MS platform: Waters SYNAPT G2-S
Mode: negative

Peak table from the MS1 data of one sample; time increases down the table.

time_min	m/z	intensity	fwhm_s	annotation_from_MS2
2.42	369.083	2.0e4	21
2.42	383.045	1.8e4	21
2.42	222.078	1.5e4	21
2.42	127.052	1.3e4	12
2.42	217.109	1.1e4	16
2.42	359.135	9.1e3	29
2.42	377.145	8.4e3	16
2.42	245.094	7.2e3	12
2.42	265.109	7.2e3	12
2.42	146.065	7.1e3	12
2.42	403.161	6.7e3	21
2.42	248.096	4.9e3	21
2.42	324.073	4.7e3	24
2.42	153.056	4.5e3	58
2.42	306.102	4.3e3	21
2.42	128.035	4.0e3	16
2.42	206.083	4.0e3	24
2.42	357.119	3.6e3	42
2.42	383.097	3.5e3	29
2.42	285.135	3.2e3	24
2.42	329.160	2.5e3	21
2.42	417.177	2.4e3	37
2.42	443.119	2.3e3	50
2.42	320.117	2.2e3	37
2.42	393.140	2.1e3	41
2.48	287.023	1.7e5	17
2.48	399.166	5.0e4	17
2.48	241.119	3.7e4	17
2.48	367.104	3.7e4	24
2.48	289.039	2.3e4	12
2.48	371.135	1.7e4	17
2.48	415.034	1.3e4	17
2.48	207.066	1.1e4	17
2.48	246.992	9.5e3	17
2.48	191.057	9.0e3	25
2.48	525.126	7.5e3	21
2.48	361.114	6.9e3	17
2.48	335.135	6.1e3	21
2.48	167.035	5.4e3	24
2.48	401.145	4.8e3	25
2.48	197.083	4.8e3	12
2.48	191.035	4.5e3	21
2.48	347.135	3.6e3	29
2.48	225.077	3.4e3	29
2.48	199.098	3.4e3	29
2.48	209.082	2.6e3	20
2.48	441.138	2.2e3	24
2.48	419.156	2.1e3	53
2.54	347.171	3.8e4	24
2.54	259.119	3.3e4	20
2.54	215.129	1.0e4	16
2.54	281.101	7.0e3	16
2.63	175.025	1.3e4	25
2.63	193.036	1.3e4	17
2.63	215.093	1.2e4	17
2.63	343.140	1.1e4	17
2.63	113.025	9.6e3	25
2.63	257.013	5.1e3	17
2.63	237.076	5.0e3	17
2.63	403.197	4.5e3	20
2.63	259.028	3.7e3	20
2.63	177.056	2.6e3	24
2.63	205.050	2.3e3	17
2.63	318.102	2.2e3	25
2.63	445.208	2.0e3	42
2.63	116.929	1.9e3	29
2.69	201.114	2.5e4	25
2.69	345.156	1.5e4	20
2.69	218.997	1.3e4	25
2.69	172.098	8.2e3	17
2.69	415.161	6.4e3	20
2.69	130.088	4.2e3	29
2.69	213.077	3.9e3	29
2.69	405.177	3.8e3	49
2.69	329.034	3.7e3	17
2.69	416.166	3.6e3	17
2.69	225.114	2.3e3	32
2.77	203.002	1.7e5	12	C7H7O5S-
2.77	328.086	1.4e5	25
2.77	373.115	3.6e4	12
2.77	123.045	2.1e4	12
2.77	271.028	4.9e3	29
2.77	363.130	3.0e3	17
2.77	191.035	2.8e3	37
2.83	107.051	6.1e5	12	C7H7O-
2.83	187.098	1.1e5	20
2.91	187.008	6.4e6	16	C7H7O4S-
2.91	173.082	1.1e4	29
2.91	527.250	7.4e3	34
2.91	424.038	5.1e3	25
2.97	495.224	1.7e5	20
2.97	194.046	3.9e4	25
2.97	273.008	2.3e4	20
2.97	217.018	2.0e4	16
2.97	557.261	1.6e4	29
2.97	195.066	1.2e4	15
2.97	405.048	4.1e3	17
3.02	373.114	5.1e4	12
3.02	203.002	4.9e4	12	C7H7O5S-
3.02	359.135	1.3e4	24
3.02	255.136	9.0e3	12
3.02	145.062	8.0e3	12
3.02	227.130	3.1e3	29
3.02	447.223	2.9e3	24
3.02	399.129	2.4e3	24
3.11	375.130	9.6e4	17
3.11	397.112	2.2e4	17
3.11	401.143	2.2e4	17
3.11	175.025	1.2e4	25
3.11	199.098	7.1e3	17
3.11	401.181	6.5e3	25
3.11	165.056	6.2e3	17
3.11	263.104	5.7e3	29
3.11	171.103	5.6e3	17
3.11	113.024	5.5e3	29
3.11	237.075	5.4e3	17
3.11	287.150	4.3e3	25
3.11	221.080	3.1e3	13
3.11	383.098	2.7e3	17
3.11	465.101	2.3e3	13
3.16	185.082	8.7e4	17	C9H13O4-
3.16	193.051	4.9e4	17	C10H9O4-
3.16	207.064	3.7e4	17
3.16	283.028	2.1e4	20
3.16	427.197	1.1e4	20
3.16	403.161	5.0e3	33
3.16	443.154	3.5e3	17
3.16	439.124	3.4e3	17
3.16	445.172	3.2e3	25
3.16	289.038	2.5e3	25
3.24	372.112	2.4e4	20
3.24	267.135	1.4e4	20
3.24	243.124	1.3e4	17
3.24	219.124	1.2e4	17
3.24	239.091	8.0e3	22
3.24	265.106	6.4e3	17
3.24	259.028	5.4e3	22
3.24	443.192	4.9e3	17
3.24	349.150	4.3e3	17
3.24	178.051	2.7e3	29
3.24	555.245	2.4e3	20
3.24	241.109	2.2e3	45
3.24	285.007	2.1e3	22
3.24	299.161	2.0e3	32
3.30	439.161	1.3e4	20
3.30	233.043	9.5e3	20
3.30	429.212	4.5e3	29
3.30	201.113	4.4e3	17
3.30	341.124	4.1e3	20
3.30	297.043	3.6e3	17
3.30	429.138	3.4e3	29
3.30	249.077	2.7e3	29
3.30	185.118	2.7e3	24
3.30	183.103	2.2e3	54
3.38	408.042	2.6e5	12
3.38	363.166	4.6e4	15
3.38	204.067	2.7e4	12
3.38	161.024	1.2e4	15
3.38	431.153	4.2e3	25
3.38	285.134	3.6e3	15
3.38	229.108	2.5e3	20
3.38	441.175	2.3e3	20
3.38	162.024	2.2e3	24
3.44	459.151	1.5e4	37
3.44	449.202	7.9e3	17
3.44	481.133	5.6e3	20
3.44	309.134	3.1e3	20
3.50	215.002	2.1e4	12	C8H7O5S-
3.50	135.045	5.9e3	12
3.50	453.177	4.7e3	15
3.58	197.082	2.0e5	13	C10H13O4-
3.58	219.064	9.9e4	17
3.58	153.092	5.2e4	20
3.58	248.096	2.3e4	25
3.58	345.155	1.0e4	17
3.58	385.150	5.9e3	17
3.58	445.182	5.0e3	20
3.58	347.171	4.5e3	12
3.58	287.051	4.5e3	20
3.58	185.082	3.9e3	17
3.58	385.186	3.8e3	24
3.58	179.072	3.7e3	29
3.58	201.114	3.0e3	17
3.58	425.182	2.3e3	17
3.58	258.135	2.1e3	17
3.64	269.151	2.3e4	24
3.64	245.139	3.6e3	20
3.64	387.203	2.6e3	25
3.72	257.151	4.2e4	25
3.72	243.124	1.6e4	17
3.72	203.071	9.3e3	32
3.72	207.064	7.8e3	21
3.72	273.007	6.7e3	17
3.72	265.106	4.8e3	17
3.72	141.092	4.4e3	20
3.78	361.151	4.6e4	17
3.78	383.133	1.4e4	20
3.78	367.104	4.5e3	17
3.78	193.036	3.9e3	50
3.78	495.223	2.6e3	17
3.78	405.176	2.5e3	25
3.78	253.106	2.1e3	28
3.78	171.103	2.1e3	28
3.86	459.150	4.4e4	12
3.86	481.132	1.8e4	12
3.86	283.119	4.2e3	15
3.86	397.150	3.3e3	24
3.86	549.119	2.5e3	28
3.86	239.129	2.1e3	20
3.86	303.090	2.0e3	20
3.92	385.169	9.6e3	25
3.92	449.202	7.5e3	17
3.92	292.119	7.3e3	25
3.92	229.018	5.9e3	12
3.92	453.139	4.7e3	17
3.92	377.145	4.5e3	20
3.92	399.166	4.2e3	20
3.92	399.129	3.2e3	40
3.92	289.165	2.8e3	12
3.92	229.144	2.2e3	17
3.92	196.098	1.9e3	24
3.98	197.082	1.1e4	15
3.98	363.166	1.0e4	15
3.98	457.135	8.9e3	15
3.98	555.244	8.1e3	20
3.98	359.134	7.2e3	15
3.98	479.117	4.0e3	20
3.98	427.122	3.6e3	15
3.98	499.217	2.9e3	15
3.98	245.140	2.8e3	20
3.98	473.129	2.7e3	24
3.98	541.265	2.6e3	12
4.06	217.018	4.0e4	13
4.06	425.145	2.7e4	15
4.06	273.044	7.5e3	12
4.06	137.061	4.1e3	20
4.06	183.103	4.0e3	20
4.06	227.129	2.6e3	17
4.06	397.114	2.1e3	17
4.06	153.092	2.0e3	17
4.12	287.150	3.4e3	20
4.12	257.102	2.3e3	25
4.20	397.150	6.9e3	17
4.20	242.997	2.0e3	21
4.25	187.098	7.1e4	12
4.25	209.080	3.5e4	12	C9H14NaO4-
4.25	125.097	1.2e4	12
4.25	447.187	1.2e4	17
4.25	525.234	7.0e3	32
4.25	241.108	5.8e3	20
4.25	277.068	4.9e3	20
4.25	469.169	3.9e3	17
4.25	349.202	2.9e3	28
4.25	263.091	2.9e3	17
4.25	355.050	2.8e3	25
4.25	297.044	2.6e3	20
4.33	485.167	1.5e5	24
4.33	507.148	3.2e4	15
4.33	532.149	3.3e3	20
4.33	425.144	2.1e3	15
4.39	433.208	4.6e3	25
4.39	411.203	3.2e3	20
4.39	283.029	3.2e3	28
4.45	373.150	5.6e3	15
4.45	153.092	5.1e3	15
4.45	175.075	1.9e3	20
4.53	269.151	1.1e6	13	C13H21N2O4-
4.53	337.138	4.1e4	20	C14H22N2NaO6-
4.53	145.062	1.8e4	13
4.53	389.146	5.5e3	17
4.53	243.125	4.9e3	17
4.53	481.245	2.3e3	32
4.53	327.109	2.2e3	17
4.59	345.156	7.4e5	17	C16H25O8-
4.59	413.143	3.8e4	17
4.59	361.151	1.3e4	13
4.59	375.166	3.6e3	20
4.67	405.177	8.2e4	17
4.67	267.122	2.9e4	17	C12H20NaO5-
4.67	385.187	1.8e4	17
4.67	227.129	1.6e4	17
4.67	427.158	1.4e4	17
4.67	445.208	1.2e4	17
4.67	411.129	5.2e3	37
4.67	507.149	5.0e3	17
4.67	285.080	3.6e3	17
4.67	385.150	2.9e3	57
4.67	361.187	2.6e3	21
4.67	433.112	2.5e3	17
4.67	495.145	2.0e3	28
4.67	495.222	2.0e3	17
4.67	449.109	1.9e3	28
4.67	295.116	1.9e3	28
4.73	273.044	2.5e4	12	C11H13O6S-
4.73	425.145	7.4e3	13
4.73	203.129	7.1e3	25
4.73	383.152	4.0e3	25
4.73	185.118	2.4e3	17
4.81	269.139	5.9e3	15
4.81	217.018	3.8e3	12
4.81	363.165	2.5e3	24
4.87	345.155	2.0e5	17	C16H25O8-
4.87	413.142	2.6e4	17
4.87	383.170	6.1e3	20
4.87	481.129	4.4e3	17
4.87	221.079	4.2e3	20
4.87	372.110	2.4e3	15
4.87	549.118	2.1e3	33
4.92	433.207	9.7e3	15
4.92	199.098	8.2e3	20	C10H15O4-
4.92	429.194	6.0e3	12
4.92	393.239	2.9e3	15
5.00	247.059	7.2e3	20
5.06	387.166	2.4e4	17
5.06	543.280	1.1e4	24
5.06	381.137	7.8e3	25
5.06	385.186	7.7e3	21
5.06	477.212	3.4e3	28
5.06	611.268	2.5e3	20
5.06	211.134	1.9e3	17
5.14	425.182	2.0e4	17
5.14	513.234	1.1e4	20
5.14	447.187	3.1e3	17
5.14	219.064	2.3e3	17
5.14	434.211	2.1e3	25
5.20	243.124	6.2e4	17
5.20	265.106	3.0e4	17	C12H18NaO5-
5.20	199.134	2.4e4	20
5.20	345.155	1.5e4	13
5.20	229.018	1.3e4	17	C9H9O5S-
5.20	455.154	6.5e3	37
5.20	333.093	3.9e3	17
5.20	431.192	3.1e3	17
5.20	245.049	2.8e3	17
5.20	361.150	2.5e3	28
5.20	149.061	2.4e3	17
5.28	199.097	1.1e4	15
5.28	221.079	9.3e3	15	C10H14NaO4-
5.28	155.108	3.8e3	23
5.28	403.160	2.1e3	23
5.34	477.103	8.6e3	12
5.34	174.956	4.0e3	85
5.34	413.164	3.8e3	12
5.34	198.114	3.5e3	12
5.34	447.223	3.1e3	16
5.34	499.085	2.2e3	15
5.39	443.191	1.9e3	15
5.47	193.051	2.3e4	13
5.47	509.239	1.4e4	16
5.47	405.177	8.3e3	13
5.47	273.171	7.9e3	16
5.47	112.986	2.9e3	65
5.47	281.150	2.1e3	20
5.47	341.158	1.9e3	20
5.53	199.098	1.2e4	21
5.53	221.079	8.1e3	33	C10H14NaO4-
5.53	385.186	2.7e3	17
5.53	145.931	2.5e3	142
5.53	320.153	2.1e3	20
5.61	539.249	4.6e3	17
5.61	451.123	3.1e3	25
5.61	383.134	2.4e3	20
5.67	439.161	3.8e5	13	C21H27O10-
5.67	543.281	1.5e5	17
5.67	461.143	7.7e4	17
5.67	445.190	6.3e3	24
5.67	597.117	3.2e3	29
5.75	243.033	7.3e4	12
5.75	449.203	4.0e3	12
5.81	347.171	3.7e4	12
5.81	383.171	1.9e4	17
5.81	415.159	5.5e3	12
5.81	385.186	4.5e3	20
5.81	451.159	2.5e3	25
5.87	213.023	6.9e3	24	C9H9O4S-
5.87	155.108	6.5e3	24
5.87	385.150	6.2e3	24
5.87	401.145	4.6e3	33
5.87	423.128	2.1e3	15
5.95	443.174	5.2e4	25
5.95	199.097	1.9e4	17	C10H15O4-
5.95	198.113	1.3e4	12
5.95	401.181	8.9e3	25
5.95	243.124	6.0e3	17
5.95	287.150	4.6e3	17
5.95	445.173	4.4e3	24
5.95	283.166	4.0e3	25
5.95	391.160	2.2e3	29
5.95	265.106	2.2e3	20
6.01	542.268	1.6e5	34
6.01	609.252	4.5e4	17
6.01	245.139	1.2e4	29
6.01	413.216	6.8e3	17
6.01	271.155	5.4e3	17
6.01	579.242	3.2e3	49
6.01	345.155	2.6e3	25
6.09	439.161	2.9e4	17
6.09	453.176	1.8e4	17
6.09	201.113	1.2e4	17	C10H17O4-
6.09	445.207	4.5e3	42
